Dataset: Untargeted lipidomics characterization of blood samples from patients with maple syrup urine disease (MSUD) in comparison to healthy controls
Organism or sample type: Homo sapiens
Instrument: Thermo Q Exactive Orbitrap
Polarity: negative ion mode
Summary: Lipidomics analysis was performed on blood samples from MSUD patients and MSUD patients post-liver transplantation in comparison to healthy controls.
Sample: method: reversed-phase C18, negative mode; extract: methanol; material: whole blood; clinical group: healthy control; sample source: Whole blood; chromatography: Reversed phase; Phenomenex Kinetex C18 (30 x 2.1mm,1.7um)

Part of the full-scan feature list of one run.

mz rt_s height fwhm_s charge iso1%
904.7114 224 3.8e4 3 - -
964.7815 224 3.1e4 2 - -
939.7663 224 3.0e4 3 - -
774.6368 224 5.6e4 17 - -
766.7301 224 5.4e4 2 - -
383.1439 224 4.3e4 9 - -
1270.9871 225 3.4e4 3 - -
695.5472 225 3.5e4 36 - -
1110.8836 225 2.4e4 2 - -
862.7874 225 1.0e5 4 1 53
369.1276 225 5.5e4 8 - -
885.6747 225 5.3e4 3 1 71
836.7709 225 3.5e4 2 - -
397.1600 225 2.7e4 4 - -
185.1111 225 2.2e4 4 - -
785.6709 226 2.8e5 17 1 66
847.7205 226 1.3e5 2 1 60
911.6902 226 8.4e4 3 1 67
410.1620 226 6.1e4 11 - -
424.1777 226 3.7e4 7 - -
1126.8694 226 3.2e4 5 - -
767.6784 226 3.2e4 2 - -
906.6622 226 3.1e4 5 - -
498.1714 226 3.0e4 6 - -
930.7730 226 2.9e4 5 - -
367.2620 226 2.8e4 8 - -
773.6342 226 9.3e4 17 - -
835.6589 226 7.7e4 2 1 72
393.1722 226 7.0e4 16 - -
1344.1197 226 4.5e4 2 1 77
396.3931 226 2.0e4 2 - -
861.6745 227 1.6e5 3 1 75
1178.9097 227 3.8e4 4 - -
887.6900 227 2.9e5 3 1 76
937.7059 227 1.2e5 3 1 69
964.7246 227 6.1e4 2 - -
205.1592 227 5.1e4 49 - -
905.6595 227 4.4e4 11 - -
650.1398 227 4.2e4 8 - -
614.3592 227 2.8e4 5 - -
367.2326 227 2.7e4 3 - -
243.8992 227 2.6e4 3 - -
160.9729 227 2.3e4 3 - -
913.7063 228 3.0e5 3 1 81
911.7355 228 1.0e5 3 1 71
1109.9215 228 4.8e4 2 - -
227.0147 228 2.4e4 5 - -
887.7339 228 2.1e5 3 1 68
937.7513 228 1.9e5 3 1 66
837.6758 228 1.5e5 2 1 65
1139.8790 228 4.7e4 6 - -
1128.8934 228 3.6e4 4 - -
1151.8840 228 3.4e4 6 - -
939.7202 229 2.0e5 3 1 87
963.7664 229 2.0e5 3 1 61
966.7400 229 9.1e4 3 1 78
1179.9193 229 8.4e4 3 1 98
1153.9000 229 7.5e4 6 1 83
942.8487 229 6.5e4 3 - -
1152.8914 229 5.4e4 5 - -
1193.9351 229 5.1e4 4 1 95
1102.8785 229 3.5e4 5 - -
738.5098 229 3.1e4 6 - -
968.8660 230 7.5e4 3 - -
383.3171 230 6.8e4 69 - -
965.7322 230 5.6e4 4 - -
1205.9400 230 5.4e4 2 - -
337.2061 230 4.7e4 60 - -
820.5608 230 3.8e4 9 - -
361.2784 230 3.2e4 40 - -
441.2528 230 3.1e4 56 - -
146.9648 230 2.4e5 12 - -
942.7402 230 1.8e5 4 1 68
231.0872 230 1.3e5 14 - -
839.6914 230 1.0e5 2 1 60
989.7819 230 7.0e4 3 - -
132.8666 230 4.6e4 13 - -
233.1029 230 3.7e4 10 - -
445.2406 230 3.5e4 26 - -
134.8636 230 3.3e4 4 - -
297.1352 230 3.1e4 59 - -
485.3486 230 2.9e4 3 - -
313.1300 230 2.8e4 8 - -
796.5466 230 2.7e4 6 - -
159.9778 230 2.6e4 7 - -
965.7821 231 2.5e5 3 1 70
941.7326 231 1.9e5 5 - -
337.2365 231 1.5e5 30 1 22
245.1030 231 1.2e5 15 - -
267.1717 231 1.1e5 14 - -
259.1187 231 8.2e4 14 - -
863.7352 231 8.1e4 3 - -
443.2425 231 7.4e4 14 - -
199.0970 231 6.2e4 17 - -
271.1188 231 5.9e4 24 - -
257.1393 231 5.7e4 13 - -
166.8342 231 5.5e4 11 - -
1155.9190 231 5.5e4 6 1 71
166.0864 231 5.4e4 43 - -
290.9691 231 5.4e4 15 - -
